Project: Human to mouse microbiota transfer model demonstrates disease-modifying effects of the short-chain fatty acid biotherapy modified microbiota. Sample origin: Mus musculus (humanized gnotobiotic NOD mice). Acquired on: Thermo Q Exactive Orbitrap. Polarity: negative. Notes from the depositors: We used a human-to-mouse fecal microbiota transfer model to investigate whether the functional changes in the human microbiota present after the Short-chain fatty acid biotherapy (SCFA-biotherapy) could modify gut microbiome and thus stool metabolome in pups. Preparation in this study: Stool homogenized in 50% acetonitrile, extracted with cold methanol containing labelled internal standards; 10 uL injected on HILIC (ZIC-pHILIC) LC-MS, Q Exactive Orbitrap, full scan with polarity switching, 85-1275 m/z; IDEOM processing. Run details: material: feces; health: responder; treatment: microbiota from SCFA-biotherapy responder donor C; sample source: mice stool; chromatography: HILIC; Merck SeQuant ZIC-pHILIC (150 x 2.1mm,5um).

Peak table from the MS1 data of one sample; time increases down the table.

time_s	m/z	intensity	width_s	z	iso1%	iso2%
451	569.3011	9.1e5	17	-	-	-
451	307.0830	7.0e5	4	-	-	-
451	605.4049	6.3e5	32	-	-	-
451	358.1415	6.2e5	5	-	-	-
451	130.9310	5.7e5	5	-	-	-
451	411.2376	4.3e5	6	-	-	-
451	326.1723	4.2e5	5	-	-	-
451	183.0662	3.9e5	6	-	-	-
451	289.6191	3.1e5	9	-	-	-
451	189.0315	3.0e5	8	-	-	-
452	306.6253	1.9e6	12	-	-	-
452	503.3365	1.8e6	14	1	30	-
452	116.9343	1.7e6	13	-	-	-
452	257.1481	1.7e6	6	-	-	-
452	284.6471	1.4e6	18	-	-	-
452	446.1559	1.3e6	6	-	-	-
452	164.1130	1.1e6	5	-	-	-
452	138.0195	1.0e6	5	-	-	-
452	317.6406	8.1e5	12	-	-	-
452	269.1016	5.9e5	8	-	-	-
452	455.1010	4.8e5	14	-	-	-
452	356.1826	4.4e5	5	-	-	-
452	611.2552	1.5e6	7	-	-	-
452	595.2683	1.1e6	4	-	-	-
452	295.1554	9.3e5	6	-	-	-
452	218.0461	5.9e5	4	-	-	-
452	182.0280	5.8e5	4	-	-	-
452	300.1932	5.7e5	5	-	-	-
452	573.2712	5.4e5	6	-	-	-
453	941.5103	2.0e6	14	1	48	-
453	301.1438	8.6e5	12	-	-	-
453	293.0669	7.3e5	5	-	-	-
453	237.1132	4.8e5	6	-	-	-
454	514.3259	2.9e6	9	-	-	-
454	385.2328	8.8e5	4	-	-	-
455	592.2242	2.7e6	13	-	-	-
455	517.3168	2.5e6	11	-	-	-
455	123.9019	1.8e6	12	-	-	-
455	552.2678	1.7e6	12	-	-	-
456	224.6084	2.7e6	8	-	-	-
456	355.1623	2.6e6	12	-	-	-
456	171.0661	2.4e6	8	-	-	-
456	399.1661	2.3e6	5	-	-	-
456	259.1302	1.8e6	9	-	-	-
456	283.0459	1.8e6	3	-	-	-
456	273.0762	1.5e6	4	-	-	-
456	364.1033	1.4e6	6	-	-	-
456	283.0635	1.3e6	4	-	-	-
457	139.0400	2.6e6	9	-	-	-
457	233.0930	2.5e6	6	-	-	-
457	281.0665	2.2e6	10	-	-	-
457	367.2122	2.2e6	11	-	-	-
457	109.0293	2.1e6	9	-	-	-
457	543.2444	2.1e6	8	-	-	-
457	640.1586	2.1e6	11	-	-	-
457	353.0870	2.0e6	8	-	-	-
457	237.0769	2.0e6	7	-	-	-
457	367.1021	1.9e6	9	-	-	-
457	162.0230	1.9e6	9	-	-	-
457	174.0230	1.8e6	11	-	-	-
457	316.0823	1.8e6	12	-	-	-
457	195.0858	1.8e6	7	-	-	-
457	197.0821	1.7e6	10	-	-	-
457	235.0610	1.6e6	9	-	-	-
457	476.2777	1.6e6	6	-	-	-
457	182.0822	1.5e6	9	-	-	-
457	352.1034	1.5e6	9	-	-	-
457	170.0823	1.5e6	10	-	-	-
457	304.0828	1.4e6	9	-	-	-
457	298.0929	1.0e6	14	-	-	-
458	280.0825	3.0e6	6	-	-	-
458	365.1353	2.9e6	7	-	-	-
458	201.0770	2.8e6	5	-	-	-
458	186.1135	2.8e6	5	-	-	-
458	312.1074	2.8e6	7	-	-	-
458	151.0582	2.8e6	5	-	-	-
458	209.0455	2.7e6	8	-	-	-
458	306.0982	2.7e6	6	-	-	-
458	285.0734	2.7e6	5	-	-	-
458	180.0667	2.7e6	6	-	-	-
458	303.6251	2.6e6	5	-	-	-
458	461.6714	2.6e6	5	-	-	-
458	427.2326	2.6e6	6	-	-	-
458	539.2501	2.6e6	7	-	-	-
458	378.1186	2.5e6	8	-	-	-
458	301.1197	2.5e6	5	-	-	-
458	143.0349	2.5e6	9	-	-	-
458	227.0925	2.4e6	6	-	-	-
458	159.0298	2.4e6	9	-	-	-
458	289.1656	2.4e6	19	-	-	-
458	355.1025	2.3e6	10	-	-	-
458	512.2682	2.3e6	9	-	-	-
458	262.0721	2.3e6	9	-	-	-
458	259.0969	2.3e6	6	-	-	-
458	131.0349	2.3e6	5	-	-	-
458	336.1082	2.2e6	8	-	-	-
458	141.0193	2.1e6	11	-	-	-
458	214.1085	2.1e6	8	-	-	-
458	314.1367	2.1e6	39	-	-	-
458	278.1032	2.1e6	6	-	-	-
